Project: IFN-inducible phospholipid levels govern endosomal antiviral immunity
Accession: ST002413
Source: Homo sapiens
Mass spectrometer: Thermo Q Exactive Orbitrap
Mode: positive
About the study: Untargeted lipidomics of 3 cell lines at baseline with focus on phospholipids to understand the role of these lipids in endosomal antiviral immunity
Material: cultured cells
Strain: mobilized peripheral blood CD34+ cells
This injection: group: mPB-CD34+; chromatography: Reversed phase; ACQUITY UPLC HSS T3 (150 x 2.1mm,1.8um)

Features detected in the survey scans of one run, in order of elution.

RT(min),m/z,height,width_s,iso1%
3.39,244.9326,8.3e3,54,-
3.39,157.0974,7.7e3,187,-
3.39,229.1994,6.3e3,33,-
3.39,247.0042,6.0e3,95,-
3.42,140.0383,1.6e4,301,-
3.45,599.3908,3.9e4,5,37
3.45,415.2118,2.3e4,7,22
3.45,266.2117,5.6e3,21,-
3.45,473.2652,8.6e4,7,25
3.45,181.0649,3.8e4,323,-
3.45,244.1396,2.6e4,288,-
3.45,432.2384,7.7e3,11,-
3.45,520.3329,7.3e3,53,-
3.45,239.9779,7.0e3,89,-
3.45,305.1573,6.6e3,44,-
3.45,674.5047,6.3e3,5,-
3.45,198.1604,6.2e3,37,-
3.45,261.1205,5.5e3,13,-
3.45,278.1278,5.4e3,9,-
3.48,207.1382,5.7e3,57,-
3.51,367.2383,4.7e4,5,-
3.51,171.1767,6.5e3,41,-
3.51,229.1800,5.8e3,20,-
3.55,578.9032,7.4e3,23,-
3.55,199.1331,6.1e3,13,-
3.55,189.1388,5.9e3,40,-
3.55,273.1675,5.7e3,18,-
3.55,126.0913,5.4e3,5,-
3.57,155.1478,1.8e4,76,-
3.57,300.2020,7.8e3,215,-
3.57,220.9712,7.3e3,94,-
3.57,204.9399,5.9e3,68,-
3.57,327.0783,5.8e3,5,-
3.57,202.1592,5.8e3,40,-
3.58,258.2794,6.8e3,15,-
3.58,164.9208,6.6e3,136,-
3.58,205.0861,6.5e3,5,-
3.58,126.0912,5.9e3,8,-
3.61,132.1333,1.6e4,42,-
3.61,175.0012,8.8e3,249,-
3.63,256.2272,8.6e3,84,-
3.63,181.0329,8.0e3,42,-
3.63,169.1774,6.9e3,11,-
3.63,193.1914,6.3e3,11,-
3.63,299.2583,5.9e3,71,-
3.64,276.2689,4.0e4,7,-
3.64,152.1072,1.2e4,468,-
3.64,139.0868,8.4e3,223,-
3.64,235.2015,6.1e3,13,-
3.64,132.0959,6.0e3,28,-
3.64,142.1446,5.4e3,49,-
3.66,426.3430,1.1e4,13,-
3.67,400.3507,6.7e3,51,-
3.67,182.1655,5.8e3,55,-
3.69,330.3116,1.7e4,4,-
3.69,203.0879,6.4e3,53,-
3.70,295.2270,8.3e3,225,-
3.70,344.9847,5.7e3,20,-
3.70,152.0708,5.6e3,5,-
3.72,365.2779,4.3e4,4,-
3.72,381.2515,1.8e4,4,-
3.73,401.3495,6.1e4,4,-
3.73,515.0080,7.2e3,116,-
3.73,263.1705,7.2e3,53,-
3.73,127.1276,6.8e3,19,-
3.73,253.1802,6.7e3,46,-
3.73,136.0217,6.4e3,42,-
3.75,306.2044,8.6e3,70,-
3.75,421.3357,8.1e3,186,-
3.75,134.1451,8.1e3,32,-
3.76,327.1003,7.1e4,5,-
3.76,352.1530,5.2e4,5,-
3.76,188.1647,4.0e4,305,-
3.76,406.1329,2.7e4,4,-
3.76,446.1620,2.5e4,4,-
3.76,269.2111,2.2e4,631,-
3.76,393.1295,1.9e4,4,-
3.76,409.1034,1.7e4,5,-
3.76,211.1937,1.2e4,9,-
3.76,298.2379,9.1e3,141,-
3.76,185.1287,8.0e3,182,-
3.76,574.2627,7.5e3,9,-
3.76,139.0504,7.4e3,178,-
3.76,227.1755,6.9e3,42,-
3.76,155.2081,6.7e3,70,-
3.76,126.0914,6.5e3,13,-
3.76,235.1696,6.3e3,137,-
3.76,144.0657,6.2e3,26,-
3.76,202.1592,5.9e3,40,-
3.78,431.0858,4.8e4,5,-
3.78,351.1191,3.0e4,5,-
3.78,209.1538,1.3e4,301,-
3.78,369.0853,1.2e4,4,-
3.78,424.3631,1.0e4,4,-
3.78,359.2407,7.3e3,7,-
3.78,227.2064,6.5e3,27,-
3.78,155.1003,6.0e3,28,-
3.78,238.2280,5.5e3,16,-
3.79,194.1178,4.2e4,288,-
3.79,395.3117,2.2e4,264,-
